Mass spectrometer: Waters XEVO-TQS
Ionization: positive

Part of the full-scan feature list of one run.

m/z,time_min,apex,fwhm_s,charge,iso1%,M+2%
360.618,1.90,1.1e7,66,-,-,-
331.939,1.95,8.2e7,70,-,-,-
331.875,1.95,7.4e7,70,-,-,-
331.811,1.95,6.0e7,73,-,-,-
333.219,1.95,2.7e7,70,-,-,-
332.899,1.95,2.5e7,70,-,-,-
360.234,1.95,1.5e7,73,-,-,-
360.426,1.95,1.5e7,73,-,-,-
360.106,1.95,1.5e7,70,-,-,-
360.042,1.95,1.4e7,70,-,-,-
359.850,1.95,1.2e7,66,-,-,-
361.258,1.95,7.4e6,70,-,-,-
304.796,1.95,6.8e6,60,-,-,-
332.323,2.00,1.0e8,73,-,-,-
332.003,2.00,9.2e7,73,-,-,-
332.579,2.00,6.9e7,73,-,-,-
332.707,2.00,3.0e7,70,-,-,-
304.156,2.00,2.5e7,60,-,-,-
304.284,2.06,2.5e7,66,-,-,-
303.708,2.06,8.8e6,57,-,-,-
305.180,2.06,8.4e6,60,-,-,-
136.040,2.21,6.5e7,16,-,-,-
136.168,2.21,6.0e7,16,-,-,-
135.975,2.21,6.0e7,16,-,-,-
136.104,2.21,5.9e7,16,-,-,-
135.847,2.21,5.8e7,16,-,-,-
135.911,2.21,5.8e7,16,-,-,-
136.232,2.21,5.4e7,16,-,-,-
135.783,2.21,5.0e7,16,-,-,-
135.719,2.21,4.8e7,16,-,-,-
136.296,2.21,4.8e7,16,-,-,-
135.655,2.21,3.8e7,19,-,-,-
136.360,2.21,3.2e7,16,-,-,-
135.591,2.21,2.8e7,16,-,-,-
136.424,2.21,1.8e7,13,-,-,-
135.527,2.21,1.0e7,16,-,-,-
136.872,2.21,6.7e6,13,-,-,-
537.805,3.06,2.3e7,19,-,-,-
537.677,3.06,2.3e7,19,-,-,-
537.742,3.06,2.3e7,19,-,-,-
537.869,3.06,2.2e7,19,-,-,-
537.549,3.06,2.1e7,19,-,-,-
537.613,3.06,2.1e7,25,-,-,-
537.485,3.06,2.0e7,19,-,-,-
537.421,3.06,1.9e7,19,-,-,-
537.998,3.06,1.9e7,19,-,-,-
537.934,3.06,1.9e7,22,-,-,-
537.357,3.06,1.7e7,22,-,-,-
537.293,3.06,1.6e7,22,-,-,-
538.061,3.06,1.6e7,19,-,-,-
537.229,3.06,1.3e7,19,-,-,-
537.165,3.06,1.1e7,16,-,-,-
136.168,3.06,1.1e7,16,-,-,-
135.847,3.06,1.1e7,9,-,-,-
136.104,3.06,1.1e7,9,-,-,-
538.190,3.06,9.1e6,19,-,-,-
136.232,3.06,9.0e6,9,-,-,-
135.975,3.06,8.1e6,9,-,-,-
135.783,3.06,7.6e6,9,-,-,-
136.360,3.06,7.1e6,9,-,-,-
135.719,3.06,6.5e6,9,-,-,-
538.254,3.06,6.5e6,60,-,-,-
538.126,3.11,1.2e7,19,-,-,-
535.501,3.11,6.7e6,19,-,-,-
118.241,3.37,3.8e7,16,-,-,-
118.177,3.37,3.8e7,22,-,-,-
118.049,3.37,3.4e7,16,-,-,-
117.985,3.37,3.3e7,19,-,-,-
118.113,3.37,3.2e7,19,-,-,-
117.921,3.37,3.1e7,22,-,-,-
118.305,3.37,2.9e7,22,-,-,-
117.857,3.37,2.9e7,19,-,-,-
118.369,3.37,2.4e7,16,-,-,-
117.793,3.37,2.3e7,22,-,-,-
117.729,3.37,2.2e7,22,-,-,-
117.665,3.37,1.7e7,22,-,-,-
118.433,3.37,1.4e7,16,-,-,-
117.601,3.37,8.8e6,22,-,-,-
117.985,3.69,2.3e7,25,-,-,-
118.049,3.69,2.1e7,25,-,-,-
118.113,3.69,2.1e7,19,-,-,-
118.241,3.69,2.0e7,19,-,-,-
118.177,3.69,2.0e7,22,-,-,-
117.857,3.69,1.9e7,25,-,-,-
117.793,3.69,1.7e7,19,-,-,-
117.921,3.69,1.7e7,28,-,-,-
117.729,3.69,1.3e7,19,-,-,-
139.881,3.69,6.6e6,16,-,-,-
118.369,3.74,1.4e7,22,-,-,-
128.933,4.01,1.6e7,22,-,-,-
129.125,4.01,1.5e7,19,-,-,-
128.997,4.01,1.5e7,19,-,-,-
128.741,4.01,1.4e7,22,-,-,-
128.805,4.01,1.4e7,16,-,-,-
128.869,4.01,1.3e7,19,-,-,-
129.061,4.01,1.3e7,19,-,-,-
129.189,4.01,9.0e6,16,-,-,-
348.199,5.59,2.6e7,19,-,-,-
348.135,5.59,2.5e7,19,-,-,-
347.623,5.59,2.0e7,19,-,-,-
118.369,8.47,6.5e6,114,-,-,-
180.855,8.58,8.6e6,51,-,-,-
139.945,8.63,2.9e7,41,-,-,-
139.753,8.63,2.8e7,41,-,-,-
139.497,8.63,1.1e7,32,-,-,-
181.239,8.63,8.7e6,41,-,-,-
117.985,8.63,8.4e6,108,-,-,-
180.791,8.63,7.8e6,44,-,-,-
180.727,8.63,7.3e6,44,-,-,-
140.393,8.63,7.2e6,38,-,-,-
140.073,8.68,3.1e7,38,-,-,-
140.009,8.68,2.9e7,38,-,-,-
140.137,8.68,2.7e7,41,-,-,-
140.265,8.68,2.3e7,38,-,-,-
140.329,8.68,1.3e7,38,-,-,-
180.983,8.68,1.0e7,41,-,-,-
181.111,8.68,9.6e6,51,-,-,-
139.881,8.74,3.0e7,38,-,-,-
139.817,8.74,2.6e7,41,-,-,-
140.201,8.74,2.6e7,38,-,-,-
139.689,8.74,2.5e7,38,-,-,-
181.175,8.74,8.8e6,51,-,-,-
139.625,8.79,2.4e7,38,-,-,-
139.561,8.79,2.1e7,35,-,-,-
181.047,8.79,9.0e6,38,-,-,-
118.113,8.79,9.0e6,95,-,-,-
117.857,8.79,8.5e6,63,-,-,-
118.241,8.79,8.5e6,89,-,-,-
118.177,8.79,8.1e6,111,-,-,-
117.793,8.79,6.6e6,117,-,-,-
180.919,8.84,9.0e6,41,-,-,-
118.305,8.84,7.9e6,63,-,-,-
180.663,8.84,7.5e6,44,-,-,-
796.207,15.17,1.3e7,22,-,-,-
796.527,15.17,1.2e7,22,-,-,-
796.655,15.17,1.1e7,25,-,-,-
797.487,15.17,1.1e7,35,-,-,-
796.783,15.17,9.7e6,32,-,-,-
797.231,15.17,9.6e6,38,-,-,-
797.359,15.17,9.5e6,38,-,-,-
797.295,15.17,9.5e6,38,-,-,-
797.551,15.17,9.0e6,38,-,-,-
796.911,15.17,8.9e6,35,-,-,-
797.103,15.17,8.9e6,35,-,-,-
796.975,15.17,8.8e6,32,-,-,-
797.423,15.17,8.4e6,35,-,-,-
797.167,15.17,8.3e6,38,-,-,-
797.679,15.17,7.2e6,35,-,-,-
797.615,15.17,6.9e6,35,-,-,-
796.271,15.22,1.3e7,22,-,-,-
822.257,15.22,1.2e7,22,-,-,-
796.335,15.22,1.2e7,22,-,-,-
796.143,15.22,1.1e7,22,-,-,-
796.463,15.22,1.1e7,25,-,-,-
796.399,15.22,1.1e7,25,-,-,-
796.079,15.22,1.1e7,25,-,-,-
822.385,15.22,1.1e7,22,-,-,-
796.015,15.22,1.1e7,25,-,-,-
822.577,15.22,1.0e7,19,-,-,-
797.039,15.22,1.0e7,32,-,-,-
796.591,15.22,1.0e7,22,-,-,-
822.705,15.22,9.9e6,16,-,-,-
796.719,15.22,9.5e6,22,-,-,-
823.409,15.22,8.9e6,38,-,-,-
795.951,15.22,8.8e6,28,-,-,-
822.129,15.22,8.7e6,28,-,-,-
822.961,15.22,8.6e6,25,-,-,-
796.847,15.22,8.4e6,25,-,-,-
823.601,15.22,8.2e6,41,-,-,-
795.887,15.22,8.1e6,28,-,-,-
821.937,15.22,7.5e6,22,-,-,-
823.025,15.22,7.4e6,35,-,-,-
782.125,15.22,7.3e6,28,-,-,-
823.153,15.22,6.9e6,41,-,-,-
823.793,15.22,6.9e6,35,-,-,-
822.833,15.22,6.8e6,28,-,-,-
822.193,15.28,1.1e7,22,-,-,-
822.641,15.28,1.1e7,16,-,-,-
822.449,15.28,1.1e7,19,-,-,-
822.321,15.28,1.0e7,25,-,-,-
823.217,15.28,9.9e6,41,-,-,-
823.537,15.28,9.5e6,28,-,-,-
822.513,15.28,9.4e6,19,-,-,-
824.497,15.28,9.2e6,25,-,-,-
825.329,15.28,9.0e6,19,-,-,-
822.065,15.28,8.8e6,25,-,-,-
823.281,15.28,8.5e6,38,-,-,-
822.769,15.28,8.3e6,25,-,-,-
822.897,15.28,8.1e6,25,-,-,-
824.177,15.28,8.0e6,28,-,-,-
822.001,15.28,7.8e6,22,-,-,-
795.118,15.28,7.8e6,25,-,-,-
824.689,15.28,7.7e6,25,-,-,-
824.433,15.28,7.3e6,32,-,-,-
825.201,15.28,7.1e6,35,-,-,-
824.945,15.28,7.1e6,32,-,-,-
824.881,15.28,7.0e6,28,-,-,-
825.393,15.28,6.9e6,28,-,-,-
823.473,15.28,6.8e6,51,-,-,-
810.352,15.28,6.8e6,22,-,-,-
795.503,15.28,6.8e6,28,-,-,-
825.457,15.28,6.6e6,35,-,-,-
823.089,15.28,6.6e6,47,-,-,-
823.665,15.28,6.6e6,41,-,-,-
825.137,15.28,6.6e6,35,-,-,-
825.585,15.28,6.4e6,25,-,-,-
825.649,15.28,6.4e6,25,-,-,-
810.416,15.28,6.4e6,35,-,-,-
824.113,15.33,1.0e7,25,-,-,-
824.305,15.33,8.3e6,28,-,-,-
824.625,15.33,8.0e6,22,-,-,-
824.241,15.33,7.9e6,22,-,-,-
823.345,15.33,7.5e6,47,-,-,-
825.265,15.33,7.1e6,32,-,-,-
824.049,15.33,6.7e6,28,-,-,-
795.375,15.33,6.6e6,32,-,-,-
824.369,15.38,8.7e6,25,-,-,-
824.561,15.38,7.8e6,28,-,-,-
824.753,15.38,6.7e6,25,-,-,-
795.311,15.38,6.6e6,32,-,-,-
823.921,15.38,6.5e6,32,-,-,-
795.631,15.43,6.8e6,32,-,-,-
591.382,15.80,3.4e7,19,-,-,-
591.254,15.80,3.2e7,19,-,-,-
591.062,15.80,3.1e7,19,-,-,-
575.444,15.80,3.0e7,22,-,-,-
575.251,15.80,3.0e7,22,-,-,-
591.318,15.80,3.0e7,22,-,-,-
575.380,15.80,3.0e7,25,-,-,-
575.123,15.80,2.9e7,22,-,-,-
591.126,15.80,2.9e7,19,-,-,-
575.188,15.80,2.8e7,22,-,-,-
575.507,15.80,2.8e7,22,-,-,-
575.059,15.80,2.7e7,22,-,-,-
551.440,15.80,2.6e7,22,-,-,-
590.998,15.80,2.6e7,19,-,-,-
551.120,15.80,2.6e7,22,-,-,-
551.312,15.80,2.5e7,22,-,-,-
551.184,15.80,2.5e7,22,-,-,-
591.510,15.80,2.4e7,19,-,-,-
551.376,15.80,2.4e7,22,-,-,-
551.504,15.80,2.4e7,22,-,-,-
574.995,15.80,2.2e7,25,-,-,-
551.056,15.80,2.1e7,22,-,-,-
551.568,15.80,2.1e7,22,-,-,-
550.928,15.80,2.1e7,22,-,-,-
574.931,15.80,2.0e7,22,-,-,-
550.992,15.80,2.0e7,22,-,-,-
591.638,15.80,2.0e7,19,-,-,-
574.867,15.80,2.0e7,22,-,-,-
575.700,15.80,1.9e7,22,-,-,-
617.306,15.80,1.7e7,19,-,-,-
601.367,15.80,1.7e7,16,-,-,-
575.764,15.80,1.7e7,22,-,-,-
550.864,15.80,1.7e7,22,-,-,-
591.702,15.80,1.6e7,19,-,-,-
551.696,15.80,1.6e7,60,-,-,-
617.178,15.80,1.6e7,19,-,-,-
601.175,15.80,1.5e7,22,-,-,-
575.892,15.80,1.5e7,22,-,-,-
591.766,15.80,1.5e7,16,-,-,-
551.760,15.80,1.4e7,22,-,-,-
616.986,15.80,1.4e7,19,-,-,-
617.114,15.80,1.4e7,19,-,-,-
575.828,15.80,1.4e7,22,-,-,-
601.111,15.80,1.4e7,19,-,-,-
601.303,15.80,1.3e7,22,-,-,-
617.498,15.80,1.3e7,19,-,-,-
617.242,15.80,1.3e7,19,-,-,-
590.806,15.80,1.3e7,19,-,-,-
574.803,15.80,1.3e7,22,-,-,-
592.086,15.80,1.3e7,19,-,-,-
601.239,15.80,1.3e7,22,-,-,-
592.022,15.80,1.3e7,19,-,-,-
550.800,15.80,1.3e7,22,-,-,-
617.562,15.80,1.3e7,19,-,-,-
617.370,15.80,1.2e7,19,-,-,-
601.431,15.80,1.2e7,22,-,-,-
601.047,15.80,1.2e7,19,-,-,-
592.278,15.80,1.2e7,19,-,-,-
592.214,15.80,1.2e7,19,-,-,-
600.983,15.80,1.2e7,22,-,-,-
575.956,15.80,1.2e7,22,-,-,-
552.400,15.80,1.2e7,19,-,-,-
617.690,15.80,1.1e7,19,-,-,-
847.987,15.80,1.1e7,19,-,-,-
601.495,15.80,1.1e7,22,-,-,-
576.532,15.80,1.1e7,22,-,-,-
592.406,15.80,1.1e7,19,-,-,-
846.963,15.80,1.1e7,16,-,-,-
601.559,15.80,1.1e7,22,-,-,-
576.468,15.80,1.0e7,22,-,-,-
592.470,15.80,1.0e7,19,-,-,-
600.919,15.80,9.8e6,22,-,-,-
552.336,15.80,9.8e6,22,-,-,-
601.751,15.80,9.7e6,19,-,-,-
551.888,15.80,9.5e6,22,-,-,-
552.464,15.80,9.4e6,22,-,-,-
551.952,15.80,9.3e6,22,-,-,-
552.656,15.80,9.3e6,19,-,-,-
617.754,15.80,9.2e6,19,-,-,-
552.528,15.80,8.9e6,19,-,-,-
600.855,15.80,8.8e6,22,-,-,-
552.592,15.80,8.6e6,28,-,-,-
601.687,15.80,8.5e6,22,-,-,-
552.080,15.80,8.4e6,22,-,-,-
601.623,15.80,8.3e6,25,-,-,-
618.266,15.80,8.2e6,22,-,-,-
590.742,15.80,8.0e6,19,-,-,-
616.794,15.80,7.9e6,19,-,-,-
550.416,15.80,7.5e6,66,-,-,-
602.263,15.80,7.1e6,19,-,-,-
846.899,15.80,6.9e6,22,-,-,-
593.110,15.80,6.8e6,22,-,-,-
601.815,15.80,6.7e6,22,-,-,-
602.520,15.80,6.4e6,16,-,-,-
575.315,15.86,3.0e7,19,-,-,-
591.190,15.86,2.9e7,19,-,-,-
591.446,15.86,2.8e7,19,-,-,-
575.572,15.86,2.6e7,22,-,-,-
590.934,15.86,2.3e7,19,-,-,-
575.636,15.86,2.3e7,19,-,-,-
847.411,15.86,2.2e7,16,-,-,-
551.248,15.86,2.2e7,25,-,-,-
847.283,15.86,2.1e7,16,-,-,-
591.574,15.86,2.1e7,19,-,-,-
847.347,15.86,2.0e7,16,-,-,-
847.539,15.86,2.0e7,16,-,-,-
847.475,15.86,2.0e7,16,-,-,-
551.632,15.86,1.9e7,22,-,-,-
847.219,15.86,1.9e7,16,-,-,-
847.603,15.86,1.7e7,16,-,-,-
847.667,15.86,1.7e7,19,-,-,-
847.091,15.86,1.7e7,16,-,-,-
847.155,15.86,1.6e7,16,-,-,-
847.027,15.86,1.6e7,16,-,-,-
590.870,15.86,1.6e7,22,-,-,-
617.434,15.86,1.4e7,19,-,-,-
848.051,15.86,1.4e7,19,-,-,-
847.731,15.86,1.4e7,16,-,-,-
617.050,15.86,1.3e7,19,-,-,-
576.084,15.86,1.3e7,22,-,-,-
592.150,15.86,1.3e7,19,-,-,-
576.404,15.86,1.3e7,22,-,-,-
592.342,15.86,1.2e7,19,-,-,-
576.212,15.86,1.2e7,16,-,-,-
847.859,15.86,1.2e7,19,-,-,-
847.923,15.86,1.2e7,16,-,-,-
848.308,15.86,1.2e7,19,-,-,-
848.435,15.86,1.2e7,19,-,-,-
617.626,15.86,1.1e7,19,-,-,-
591.830,15.86,1.1e7,19,-,-,-
576.148,15.86,1.1e7,22,-,-,-
848.115,15.86,1.1e7,19,-,-,-
847.795,15.86,1.1e7,19,-,-,-
552.144,15.86,1.1e7,19,-,-,-
576.340,15.86,1.1e7,22,-,-,-
576.020,15.86,1.1e7,22,-,-,-
576.276,15.86,1.1e7,22,-,-,-
591.958,15.86,1.1e7,19,-,-,-
848.500,15.86,1.0e7,19,-,-,-
848.371,15.86,1.0e7,19,-,-,-
591.894,15.86,1.0e7,22,-,-,-
848.243,15.86,1.0e7,44,-,-,-
848.179,15.86,9.9e6,22,-,-,-
616.858,15.86,9.8e6,16,-,-,-
592.598,15.86,9.7e6,16,-,-,-
848.692,15.86,9.7e6,19,-,-,-
616.922,15.86,9.7e6,19,-,-,-
848.563,15.86,9.5e6,19,-,-,-
576.596,15.86,9.4e6,22,-,-,-
552.272,15.86,9.3e6,22,-,-,-
576.660,15.86,9.2e6,22,-,-,-
552.208,15.86,9.2e6,22,-,-,-
592.534,15.86,8.9e6,19,-,-,-
550.736,15.86,8.7e6,63,-,-,-
848.627,15.86,8.6e6,41,-,-,-
848.756,15.86,8.0e6,44,-,-,-
592.662,15.86,7.7e6,19,-,-,-
617.818,15.86,7.6e6,19,-,-,-
618.330,15.86,7.3e6,22,-,-,-
617.882,15.86,7.1e6,19,-,-,-
592.790,15.86,6.9e6,16,-,-,-
618.138,15.86,6.8e6,16,-,-,-
618.074,15.86,6.8e6,19,-,-,-
618.202,15.86,6.7e6,13,-,-,-
848.884,15.86,6.6e6,47,-,-,-
617.946,15.86,6.5e6,16,-,-,-
550.672,15.86,6.4e6,54,-,-,-
579.604,15.91,1.6e7,60,-,-,-
619.098,15.91,1.3e7,32,-,-,-
619.162,15.91,1.3e7,32,-,-,-
619.226,15.91,1.2e7,35,-,-,-
619.034,15.91,1.1e7,44,-,-,-
618.970,15.91,1.1e7,28,-,-,-
619.290,15.91,1.0e7,38,-,-,-
618.906,15.91,9.7e6,41,-,-,-
619.610,15.91,9.5e6,28,-,-,-
618.842,15.91,8.0e6,28,-,-,-
592.982,15.91,7.8e6,19,-,-,-
